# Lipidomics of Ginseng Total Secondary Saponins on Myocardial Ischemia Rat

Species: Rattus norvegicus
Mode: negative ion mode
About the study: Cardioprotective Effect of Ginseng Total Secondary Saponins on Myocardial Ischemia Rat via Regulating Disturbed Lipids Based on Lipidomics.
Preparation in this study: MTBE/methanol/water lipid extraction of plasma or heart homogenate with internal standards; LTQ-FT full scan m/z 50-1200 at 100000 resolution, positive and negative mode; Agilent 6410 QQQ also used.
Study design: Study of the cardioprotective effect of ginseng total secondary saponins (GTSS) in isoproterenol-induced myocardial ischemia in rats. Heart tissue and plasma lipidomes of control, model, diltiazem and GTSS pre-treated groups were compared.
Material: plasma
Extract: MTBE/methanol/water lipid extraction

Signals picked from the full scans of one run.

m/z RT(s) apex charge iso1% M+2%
860.068 817 3.4e3 3 104 -
861.029 817 3.4e3 - - -
860.268 817 2.9e3 - - -
858.966 817 2.9e3 3 137 -
860.280 817 2.8e3 - - -
858.944 817 2.8e3 3 159 -
859.166 817 2.6e3 - - -
858.910 817 2.6e3 3 176 -
861.441 817 2.1e3 3 158 -
859.083 817 2.1e3 3 226 -
966.691 818 6.9e3 - - -
859.442 818 6.0e3 2 101 -
859.429 818 5.4e3 2 82 -
859.291 818 4.6e3 1 67 57
861.065 818 4.2e3 3 78 -
859.339 818 4.0e3 1 77 -
860.560 818 3.9e3 3 176 -
860.165 818 3.6e3 - - -
859.988 818 3.5e3 2 134 -
859.224 818 2.9e3 - - -
860.096 818 2.7e3 3 109 -
1025.105 818 1.7e3 - - -
734.592 819 1.1e4 - - -
997.673 819 5.5e3 - - -
934.642 819 4.8e3 - - -
656.576 820 1.0e4 - - -
1027.222 820 8.4e3 1 53 -
846.661 820 7.7e3 1 54 -
684.589 820 6.7e3 - - -
728.642 820 5.5e3 - - -
882.705 820 4.0e3 - - -
861.320 820 2.4e3 - - -
1027.127 820 2.0e3 - - -
1063.655 821 6.0e3 - - -
1026.374 821 2.0e3 - - -
1027.354 821 1.9e3 1 59 -
1093.243 822 1.1e4 1 89 70
1064.265 822 1.0e4 1 96 61
771.640 822 7.8e3 - - -
1017.224 822 6.8e3 1 60 -
1015.226 822 5.9e3 1 76 -
1026.158 822 1.8e3 - - -
904.575 823 3.0e3 - - -
1026.818 823 2.1e3 3 103 -
1025.443 823 1.2e3 - - -
694.636 824 9.5e3 1 36 -
984.745 824 9.5e3 1 64 -
898.580 824 3.6e3 - - -
858.680 825 7.4e3 - - -
1010.761 825 5.0e3 1 69 -
668.621 825 4.7e3 - - -
921.637 825 3.4e3 - - -
470.847 825 2.1e3 - - -
874.114 825 1.1e3 2 172 -
958.688 826 1.0e4 1 44 -
912.719 826 9.4e3 1 59 -
738.663 826 7.6e3 1 60 -
436.859 826 7.0e3 - - -
999.655 826 5.6e3 1 72 -
875.691 826 3.7e3 - - -
980.708 826 3.3e3 - - -
1025.656 826 3.1e3 - - -
873.492 826 2.4e3 3 120 -
836.568 826 2.2e3 - - -
873.978 826 2.1e3 - - -
873.934 826 1.6e3 - - -
874.040 826 1.5e3 - - -
874.006 826 1.2e3 - - -
874.564 826 1.2e3 - - -
830.564 826 1.0e3 - - -
780.635 828 1.1e4 1 59 -
729.637 828 1.0e4 1 46 -
957.669 828 7.9e3 - - -
751.658 828 6.0e3 - - -
948.657 828 5.2e3 1 28 -
1026.676 828 2.9e3 - - -
872.186 828 9.4e2 - - -
702.618 829 8.8e3 1 54 38
902.731 829 3.5e3 - - -
738.579 829 3.1e3 - - -
634.615 829 2.6e3 - - -
719.632 830 1.3e4 1 53 -
828.555 830 8.7e3 - - -
696.607 830 3.8e3 - - -
966.718 830 3.4e3 1 71 -
723.627 830 3.4e3 - - -
774.624 830 2.6e3 - - -
917.736 830 1.2e3 - - -
873.326 830 9.7e2 - - -
938.692 831 2.6e3 1 70 -
891.686 831 2.2e3 - - -
778.561 831 1.2e3 - - -
916.703 832 9.8e3 1 47 -
725.510 832 3.9e3 - - -
742.500 832 2.5e3 - - -
804.578 833 6.8e3 - - -
965.198 833 3.8e3 1 78 59
784.624 833 1.8e3 - - -
760.515 833 1.4e3 - - -
942.642 834 1.2e3 - - -
